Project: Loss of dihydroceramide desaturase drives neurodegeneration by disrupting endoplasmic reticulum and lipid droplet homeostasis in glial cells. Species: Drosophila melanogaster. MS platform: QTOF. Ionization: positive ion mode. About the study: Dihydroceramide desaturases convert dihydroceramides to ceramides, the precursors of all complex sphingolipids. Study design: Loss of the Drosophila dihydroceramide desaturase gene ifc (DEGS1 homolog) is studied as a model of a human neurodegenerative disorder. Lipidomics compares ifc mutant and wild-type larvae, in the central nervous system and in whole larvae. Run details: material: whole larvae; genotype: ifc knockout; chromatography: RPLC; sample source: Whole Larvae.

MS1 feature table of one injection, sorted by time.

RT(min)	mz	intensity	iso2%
16.12	1512.599	2.4e3	-
16.12	516.426	1.9e3	-
16.12	917.529	1.9e3	-
16.12	786.574	1.6e3	-
16.12	136.112	1.6e3	-
16.12	541.464	1.4e3	-
16.12	841.515	1.3e3	-
16.13	757.054	6.0e3	-
16.13	1512.095	5.6e3	79
16.13	859.530	5.2e3	23
16.13	1135.328	2.3e3	-
16.13	186.222	1.5e3	-
16.13	881.503	1.5e3	-
16.13	1180.314	1.4e3	-
16.13	1146.325	8.0e3	-
16.13	838.507	4.6e3	-
16.13	864.512	1.5e3	-
16.13	1169.823	1.4e3	-
16.13	978.494	1.4e3	-
16.13	339.345	1.4e3	-
16.13	843.524	1.3e3	-
16.14	879.523	1.4e3	-
16.14	957.518	1.4e3	-
16.15	837.548	8.7e3	22
16.15	854.575	7.7e3	-
16.15	1514.608	3.7e3	-
16.15	1525.104	2.5e3	-
16.15	771.567	2.4e3	-
16.15	758.056	1.3e3	-
16.17	1547.101	1.6e3	-
16.17	1573.608	1.5e3	-
16.18	1156.323	2.9e3	-
16.18	1535.605	2.2e3	-
16.18	398.763	2.0e3	-
16.18	1546.599	1.7e3	-
16.18	778.045	4.5e3	-
16.18	760.419	2.0e3	-
16.18	1168.322	1.6e3	-
16.19	184.073	7.4e3	-
16.19	1540.620	2.7e3	-
16.19	125.000	1.5e3	-
16.19	1578.098	1.3e3	-
16.19	1570.602	1.3e3	-
16.20	540.461	4.0e3	-
16.20	1156.826	3.5e3	-
16.20	1161.840	1.9e3	-
16.20	542.442	1.8e3	-
16.20	1535.101	1.5e3	-
16.20	1572.103	1.4e3	-
16.21	777.544	4.4e3	-
16.21	1581.100	1.8e3	-
16.21	1530.121	1.7e3	-
16.22	1527.115	7.1e3	-
16.22	1148.339	6.8e3	27
16.22	771.065	4.1e3	-
16.22	1529.622	3.7e3	-
16.22	1182.329	2.8e3	-
16.22	1190.317	2.1e3	-
16.23	664.491	7.9e3	-
16.23	826.544	2.1e3	-
16.23	1167.318	1.9e3	-
16.23	1567.594	1.8e3	-
16.23	728.522	8.3e3	-
16.23	1183.332	4.0e3	-
16.23	956.514	3.0e3	-
16.23	1194.328	2.8e3	-
16.23	1194.828	1.9e3	-
16.23	1581.602	1.4e3	-
16.24	1568.595	1.8e3	-
16.24	812.039	1.8e3	-
16.24	1189.814	1.8e3	-
16.24	1606.095	1.5e3	-
16.25	802.605	1.7e3	-
16.26	1182.830	3.8e3	-
16.26	658.524	2.8e3	-
16.26	1191.320	2.1e3	-
16.26	1602.096	1.4e3	-
16.27	1193.326	2.8e3	-
16.27	843.525	1.9e3	-
16.27	1228.321	1.7e3	-
16.27	1222.815	1.4e3	-
16.27	845.534	1.3e3	-
16.28	1227.820	2.6e3	-
16.28	1189.315	2.2e3	-
16.29	863.564	7.6e3	-
16.29	885.546	5.0e3	-
16.29	1223.318	2.0e3	-
16.29	1201.820	1.8e3	-
16.29	719.541	1.6e3	-
16.29	659.527	1.3e3	-
16.30	888.674	2.4e3	-
16.30	842.521	2.3e3	-
16.31	878.520	2.4e3	-
16.31	900.502	2.1e3	-
16.31	789.040	1.6e3	-
16.31	93.037	1.3e3	-
16.32	718.538	3.5e3	-
16.32	978.495	1.9e3	-
16.32	257.211	1.4e3	-
16.33	865.529	8.5e3	16
16.33	887.670	4.2e3	-
16.33	609.593	2.7e3	-
16.33	910.509	1.5e3	-
16.33	101.115	1.4e3	-
16.33	838.511	7.4e3	44
16.33	916.526	6.4e3	17
16.33	968.541	1.8e3	-
16.33	764.573	1.7e3	-
16.33	881.503	1.7e3	-
16.33	962.516	1.3e3	-
16.34	864.515	2.2e3	-
16.34	97.075	1.5e3	-
16.34	742.536	1.3e3	-
16.34	155.128	1.3e3	-
16.35	457.462	3.2e3	-
16.35	818.627	2.9e3	-
16.35	1136.293	1.4e3	-
16.35	1504.581	1.4e3	-
16.35	1172.335	1.3e3	-
16.36	673.548	1.7e3	-
16.36	1492.034	1.5e3	52
16.36	479.444	1.4e3	-
16.36	1125.300	1.3e3	-
16.36	710.713	1.3e3	-
16.37	793.560	4.0e3	-
16.37	601.405	2.8e3	-
16.37	123.086	1.4e3	-
16.38	1448.067	6.0e3	45
16.38	1470.049	3.4e3	44
16.38	545.418	2.4e3	-
16.38	598.540	2.1e3	-
16.38	584.525	2.0e3	-
16.38	85.051	1.7e3	-
16.38	734.471	6.9e3	-
16.38	653.573	1.9e3	-
16.38	783.070	1.5e3	-
16.38	570.508	1.4e3	-
16.38	802.459	1.3e3	-
16.38	391.285	1.3e3	-
16.39	612.556	7.3e3	-
16.39	728.462	5.4e3	-
16.39	1423.971	1.5e3	-
16.39	577.427	1.4e3	-
16.40	1401.987	5.2e3	39
16.41	1542.145	4.7e3	51
16.41	572.471	1.6e3	-
16.42	729.466	2.5e3	-
16.42	149.023	1.6e3	-
16.42	777.611	5.3e3	22
16.42	1449.526	1.4e3	-
16.42	864.640	1.3e3	-
16.42	1501.029	1.2e3	-
16.44	792.630	6.1e3	-
16.44	1478.046	4.4e3	56
16.44	568.457	4.3e3	-
16.45	1496.065	7.0e3	45
16.45	744.554	6.5e3	-
16.45	1496.565	1.8e3	-
16.45	1500.030	1.2e3	-
16.46	1572.146	1.5e3	-
16.46	1573.124	1.3e3	-
16.47	569.460	2.4e3	-
16.47	1151.312	1.7e3	-
16.47	795.576	4.9e3	-
16.47	749.534	3.0e3	-
16.47	889.664	2.1e3	-
16.47	1590.143	2.1e3	63
16.47	1579.649	2.0e3	-
16.47	1543.603	1.9e3	-
16.47	1162.808	1.5e3	-
16.47	1532.606	1.5e3	-
16.47	828.621	1.4e3	-
16.48	913.686	3.8e3	-
16.48	826.498	1.7e3	-
16.48	875.649	1.4e3	-
16.48	1518.049	1.4e3	-
16.49	1198.357	3.0e3	-
16.50	771.517	2.9e3	-
16.50	793.575	2.8e3	-
16.50	832.507	2.7e3	-
16.50	640.613	1.9e3	-
16.51	891.544	4.5e3	19
16.51	942.541	3.2e3	-
16.51	864.529	2.4e3	55
16.51	994.556	1.8e3	-
16.51	770.539	1.3e3	-
16.52	1428.002	1.5e3	53
16.52	1545.073	1.3e3	-
16.52	1522.079	3.2e3	52
16.52	1504.058	1.4e3	44
16.52	673.547	1.4e3	-
16.52	614.501	1.3e3	-
16.53	639.611	7.0e3	-
16.53	1406.021	2.4e3	44
16.53	802.558	1.9e3	-
16.54	1500.097	5.6e3	55
16.55	677.582	7.6e3	15
16.55	756.481	2.1e3	-
16.56	1488.546	1.5e3	-
16.57	519.441	7.8e3	-
